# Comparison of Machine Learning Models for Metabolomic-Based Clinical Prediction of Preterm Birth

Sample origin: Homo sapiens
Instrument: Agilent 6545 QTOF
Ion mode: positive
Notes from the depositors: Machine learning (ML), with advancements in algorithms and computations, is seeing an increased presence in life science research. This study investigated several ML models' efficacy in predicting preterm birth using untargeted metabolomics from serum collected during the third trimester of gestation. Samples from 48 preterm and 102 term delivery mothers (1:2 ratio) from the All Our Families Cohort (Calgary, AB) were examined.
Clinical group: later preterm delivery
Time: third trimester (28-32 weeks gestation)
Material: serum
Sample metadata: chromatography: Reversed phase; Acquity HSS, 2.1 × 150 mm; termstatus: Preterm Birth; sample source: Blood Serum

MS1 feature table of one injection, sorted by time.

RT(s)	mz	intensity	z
416	337.161	5.1e2	-
416	149.540	4.7e2	-
416	167.065	3.1e2	-
416	249.146	6.5e2	-
416	244.190	1.7e3	-
416	226.180	1.6e3	-
416	241.119	6.0e2	-
416	111.968	3.6e2	-
417	223.094	7.0e2	-
417	251.162	4.9e2	-
417	339.141	3.8e2	-
418	423.198	5.8e2	-
418	323.146	6.0e2	-
418	158.154	5.1e2	-
418	279.039	4.2e2	-
418	355.208	4.1e2	-
419	256.130	3.6e2	-
419	193.120	6.1e2	-
419	313.161	5.1e2	-
420	313.198	3.3e2	-
420	265.104	6.0e2	-
420	316.247	3.9e2	-
420	156.965	2.8e2	-
420	86.517	2.9e2	-
421	209.151	6.3e2	-
421	140.068	3.1e2	-
421	309.166	3.1e2	-
421	237.110	6.2e2	-
421	147.031	4.8e2	-
421	159.964	2.9e2	-
422	253.141	7.5e2	-
422	124.015	2.9e2	-
423	90.008	1.1e3	-
423	283.151	4.8e2	-
423	97.968	4.6e2	-
423	381.187	4.5e2	-
424	233.114	7.0e2	-
424	292.152	5.7e2	-
424	292.190	2.9e2	-
424	321.166	2.8e2	-
424	491.316	4.5e2	-
424	313.197	4.4e2	-
425	251.124	5.0e2	-
426	253.104	1.0e3	-
426	191.164	4.1e2	-
426	279.156	1.7e3	1
426	285.203	4.1e2	-
426	535.344	4.4e2	-
427	236.162	8.1e2	-
427	623.396	6.3e2	-
427	253.178	8.4e2	-
427	579.370	6.8e2	-
427	311.182	6.3e2	-
427	110.008	3.6e2	-
428	367.218	5.2e2	-
428	711.448	4.2e2	-
428	104.008	3.1e2	-
428	325.161	2.7e2	-
428	263.125	1.2e3	-
428	265.140	5.3e2	-
429	423.199	1.4e3	-
429	341.193	1.4e3	-
429	389.232	7.7e2	2
429	279.118	3.5e2	-
429	145.035	3.3e2	-
429	255.157	2.8e2	-
429	490.298	7.7e2	-
429	667.422	5.6e2	-
429	555.247	5.3e2	-
429	755.473	2.8e2	-
429	293.172	4.9e2	-
429	313.198	4.3e2	-
429	533.324	4.2e2	-
430	498.287	9.7e2	-
430	462.266	8.6e2	-
430	411.245	6.9e2	-
430	570.216	6.4e2	-
430	292.188	4.6e2	-
430	145.065	4.3e2	-
430	142.042	4.1e2	-
430	261.145	3.7e2	-
430	516.298	1.7e3	1
430	209.115	5.5e2	-
430	270.206	4.2e2	-
430	480.276	4.8e2	-
430	203.094	3.1e2	-
431	227.059	9.5e2	-
431	433.259	6.8e2	-
431	382.144	5.6e2	-
431	499.295	5.6e2	-
431	243.135	3.7e2	-
431	463.271	2.7e2	-
431	185.570	1.2e3	-
431	329.103	9.9e2	-
431	320.182	8.5e2	-
431	294.159	7.7e2	-
431	828.420	3.2e2	-
431	359.137	8.7e2	-
431	239.164	8.6e2	-
431	171.101	7.1e2	-
